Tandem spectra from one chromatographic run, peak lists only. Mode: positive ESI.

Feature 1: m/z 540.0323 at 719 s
mz: 102.0937; 184.1705; 202.1050; 284.1812; 325.7189; 334.7282; 335.2295; 375.7702; 385.2573; 385.2873; 426.7760; 467.3521; 476.3242; 485.2796; 485.3049; 506.6752; 506.9882; 540.0319
RelativeIntensity: 10; 20; 29; 10; 11; 27; 31; 20; 14; 8; 12; 11; 27; 15; 14; 12; 9; 100

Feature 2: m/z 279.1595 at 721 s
mz: 120.0804; 149.0227; 205.0825; 279.1623
RelativeIntensity: 31; 100; 15; 23

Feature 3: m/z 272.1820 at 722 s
mz: 81.0692; 123.1150; 143.0926; 145.0477; 146.0571; 162.0704; 184.1341; 193.1352; 202.1053; 223.8224; 227.1429; 230.0861; 232.8187; 242.1806; 243.1442; 245.1445; 265.1622; 272.1835
RelativeIntensity: 11; 29; 39; 36; 33; 19; 19; 40; 100; 47; 49; 9; 12; 9; 28; 46; 10; 19

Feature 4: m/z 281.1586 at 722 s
mz: 87.0443; 89.0582; 133.0748; 150.0237; 151.0315; 219.1069; 263.0862; 263.1604; 265.0186; 281.1620
RelativeIntensity: 100; 7; 4; 9; 6; 4; 11; 5; 12; 23

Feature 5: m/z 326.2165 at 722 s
mz: 87.0438; 195.1204; 279.9644; 281.1614; 285.0334; 326.2177
RelativeIntensity: 10; 2; 2; 35; 11; 100

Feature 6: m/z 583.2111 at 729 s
mz: 184.1698; 202.1066; 216.1228; 284.1851; 285.1813; 298.1998; 325.7238; 334.7306; 375.7691; 426.2746; 432.7851; 476.3195; 485.2864; 499.3036; 533.3358; 565.2043; 567.3661; 583.2150
RelativeIntensity: 9; 9; 30; 6; 6; 8; 11; 13; 23; 10; 20; 43; 13; 6; 23; 100; 7; 15

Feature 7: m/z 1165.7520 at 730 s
mz: 184.1728; 202.1228; 216.1254; 298.2027; 367.2456; 385.2651; 385.2804; 467.3641; 581.3770; 668.4199; 750.5209; 750.5500; 782.4750; 864.5384; 864.5884; 1033.6747; 1065.6628; 1165.7415
RelativeIntensity: 10; 5; 6; 7; 6; 6; 13; 6; 14; 7; 5; 6; 18; 6; 11; 5; 7; 100

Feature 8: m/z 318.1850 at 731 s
mz: 102.0909; 120.0573; 123.1161; 143.0939; 145.0466; 184.1328; 193.1391; 202.1064; 203.1117; 227.1368; 228.1269; 243.1474; 245.1457; 284.1838; 285.1859; 293.1930; 302.2039; 318.1826
RelativeIntensity: 11; 26; 30; 14; 14; 10; 20; 73; 13; 8; 7; 8; 11; 15; 17; 9; 22; 100

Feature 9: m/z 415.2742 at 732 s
mz: 89.0601; 133.0858; 177.1122; 221.1383; 239.1506; 283.1761; 327.1989; 356.0470; 371.2292; 397.1178
RelativeIntensity: 64; 100; 49; 9; 4; 5; 8; 4; 10; 8

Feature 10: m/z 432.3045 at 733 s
mz: 89.0604; 133.0862; 177.1121; 221.1391; 327.2032; 371.2307; 415.2554
RelativeIntensity: 15; 34; 22; 6; 5; 7; 100

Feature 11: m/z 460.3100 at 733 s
mz: 89.0589; 133.0862; 177.1125; 221.1393; 265.1713; 283.1733; 415.2566; 437.2296; 460.3132
RelativeIntensity: 14; 32; 31; 13; 7; 4; 100; 7; 82

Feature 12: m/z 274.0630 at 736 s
mz: 81.0711; 84.0815; 102.0906; 123.1166; 143.0943; 145.0501; 162.0752; 169.0937; 184.1337; 190.1262; 193.1391; 202.1071; 203.1121; 227.1388; 228.1258; 234.1788; 243.1474; 245.1499
RelativeIntensity: 14; 4; 9; 48; 28; 19; 11; 5; 12; 6; 26; 100; 9; 14; 8; 6; 21; 22

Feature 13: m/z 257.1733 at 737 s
mz: 95.0893; 123.1151; 139.1479; 143.0966; 145.0477; 145.1200; 158.1182; 167.0374; 171.1276; 193.1391; 202.1084; 208.8117; 209.1466; 211.1457; 236.8286; 239.0903; 245.1496; 257.1718
RelativeIntensity: 11; 29; 14; 33; 16; 21; 80; 13; 100; 13; 92; 100; 28; 22; 43; 16; 33; 24

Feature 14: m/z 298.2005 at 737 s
mz: 159.0648; 216.1216; 240.1577; 266.0241; 282.0502; 298.2018
RelativeIntensity: 5; 100; 17; 6; 70; 77

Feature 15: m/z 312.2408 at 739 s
mz: 117.0934; 118.0859; 133.0867; 195.1218; 202.1032; 208.1684; 211.1435; 223.1227; 238.0228; 240.1541; 249.1307; 253.0062; 254.1727; 266.0664; 267.1782; 271.0242; 271.2633; 312.2385
RelativeIntensity: 6; 11; 12; 5; 24; 17; 6; 6; 16; 11; 7; 6; 100; 19; 78; 25; 12; 81

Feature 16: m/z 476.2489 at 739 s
mz: 123.1146; 216.1208; 244.1167; 262.1273; 288.1447; 298.1975; 476.2483
RelativeIntensity: 3; 15; 9; 40; 2; 2; 100

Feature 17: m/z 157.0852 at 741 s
mz: 55.0567; 69.0724; 83.0873; 97.1060; 111.0822; 129.0928; 139.0765; 157.0889
RelativeIntensity: 21; 18; 100; 4; 48; 9; 14; 90

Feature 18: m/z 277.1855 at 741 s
mz: 86.0966; 123.1145; 124.1204; 136.0752; 143.0933; 145.0523; 171.1109; 190.1285; 202.1071; 203.1111; 204.1386; 232.1400; 234.1690; 243.1515; 245.1441; 247.9684; 248.1713; 249.1591
RelativeIntensity: 15; 14; 7; 82; 19; 9; 20; 11; 40; 6; 43; 13; 6; 9; 16; 8; 6; 100

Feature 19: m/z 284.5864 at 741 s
mz: 81.0694; 123.1156; 143.0943; 145.0486; 168.1404; 202.1080; 203.1078; 218.1477; 227.1388; 228.1113; 228.1331; 243.1463; 245.1486; 250.1506; 256.8281; 257.1603; 258.1729; 272.1827
RelativeIntensity: 10; 43; 24; 22; 20; 100; 11; 6; 12; 6; 6; 28; 23; 6; 6; 7; 7; 8

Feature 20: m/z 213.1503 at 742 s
mz: 139.0728; 167.0706; 183.1484; 184.1534; 185.1509; 195.1016; 211.1452; 213.1500
RelativeIntensity: 2; 35; 3; 2; 2; 15; 6; 100

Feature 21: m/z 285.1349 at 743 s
mz: 69.0333; 85.0313; 103.0446; 111.0475; 121.0653; 123.1137; 129.0547; 143.0939; 145.0490; 147.0665; 162.0723; 165.0758; 197.0810; 202.1011; 202.1086; 203.1069; 245.1449; 267.1073
RelativeIntensity: 43; 36; 46; 31; 67; 32; 84; 17; 39; 100; 33; 50; 50; 41; 14; 18; 15; 69

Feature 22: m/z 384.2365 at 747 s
mz: 123.1153; 143.0936; 184.1366; 193.1385; 202.1075; 211.1418; 244.1185; 246.1508; 280.1201; 284.1496; 284.1846; 285.1828; 296.1024; 302.1909; 317.8853; 338.0584; 351.2251; 384.2399
RelativeIntensity: 3; 3; 3; 3; 13; 3; 8; 2; 3; 35; 4; 5; 3; 3; 2; 2; 3; 100

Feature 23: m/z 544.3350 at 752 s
mz: 133.0842; 199.0797; 305.1516; 455.2365; 481.2633; 481.3126; 498.2258; 499.2445; 499.2735; 499.3253; 544.3320
RelativeIntensity: 10; 15; 5; 12; 10; 5; 12; 13; 100; 5; 31

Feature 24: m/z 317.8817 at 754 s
mz: 81.0704; 123.1146; 124.1186; 143.0949; 145.0492; 156.1025; 184.1327; 202.1053; 203.1115; 216.1196; 227.1409; 228.1264; 228.1422; 243.1484; 245.1509; 265.1707; 284.1877; 285.1929
RelativeIntensity: 13; 56; 8; 29; 16; 12; 10; 100; 32; 26; 12; 7; 7; 21; 19; 10; 14; 8

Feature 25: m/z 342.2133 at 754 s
mz: 81.0725; 87.0461; 89.0611; 118.0897; 123.1149; 143.0951; 145.0534; 159.0645; 173.0886; 202.1040; 216.1148; 219.1221; 244.8429; 245.1398; 245.1560; 284.6980; 285.1829; 325.1833
RelativeIntensity: 7; 50; 7; 12; 8; 12; 8; 10; 6; 48; 11; 13; 6; 6; 12; 7; 8; 100

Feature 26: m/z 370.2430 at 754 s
mz: 123.1207; 140.1469; 143.0921; 145.0501; 156.1041; 184.1347; 190.1230; 193.1299; 202.1097; 216.1192; 245.1537; 282.0587; 284.1857; 285.1826; 302.1939; 324.0751; 325.1787; 325.1954
RelativeIntensity: 48; 17; 52; 20; 18; 20; 45; 24; 100; 32; 18; 19; 20; 66; 25; 42; 30; 31

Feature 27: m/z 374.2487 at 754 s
mz: 123.1159; 143.0955; 193.1396; 202.1072; 245.1540; 246.1318; 267.9971; 268.0101; 269.0011; 270.0011; 284.0561; 284.1819; 284.6859; 285.1819; 324.2216; 356.0736; 358.0659; 374.2452
RelativeIntensity: 7; 6; 9; 23; 6; 6; 8; 8; 22; 32; 5; 7; 7; 5; 6; 8; 100; 9

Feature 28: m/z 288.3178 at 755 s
mz: 81.0702; 123.1164; 143.0934; 145.0495; 156.1014; 159.0668; 162.0743; 184.1350; 190.1258; 193.1396; 202.1083; 216.1271; 227.1416; 243.1496; 245.1518; 250.1541; 256.8233; 284.1865
RelativeIntensity: 10; 45; 28; 19; 9; 6; 8; 19; 7; 12; 100; 18; 18; 18; 26; 11; 6; 26

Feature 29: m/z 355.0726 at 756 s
mz: 105.0692; 123.1142; 123.1250; 143.0977; 184.1328; 202.1057; 217.1098; 223.1105; 235.0406; 239.1554; 266.9994; 267.0206; 268.9813; 271.1631; 281.0573; 285.0050; 285.1651; 355.0678
RelativeIntensity: 2; 4; 3; 4; 6; 2; 8; 3; 7; 4; 44; 5; 5; 4; 6; 3; 3; 100

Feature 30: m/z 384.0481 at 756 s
mz: 123.1158; 143.0938; 145.0487; 169.9653; 184.1334; 193.1389; 202.1076; 203.1105; 216.1244; 227.1386; 245.1525; 250.1575; 284.1869; 285.1840; 302.1935; 324.2229; 334.7280; 367.2612
RelativeIntensity: 25; 22; 10; 11; 13; 11; 100; 11; 19; 11; 17; 11; 28; 29; 14; 17; 11; 12

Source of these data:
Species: Aspergillus sydowii
Instrument: TripleTOF 5600
Preparation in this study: Cell-free supernatant lyophilized, extracted with cold acetone, resuspended in water:acetonitrile 95:5. Phenyl-Hexyl nanoLC, TripleTOF 5600+ ESI positive, data-dependent acquisition.
Method: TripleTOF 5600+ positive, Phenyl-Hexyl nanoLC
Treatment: 1 M NaCl (optimal)
Material: culture supernatant
Time: 4 days
Strain: EXF-12860
Title: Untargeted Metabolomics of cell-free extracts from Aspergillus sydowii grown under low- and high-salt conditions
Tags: untargeted metabolomics, exometabolome, aspergillus
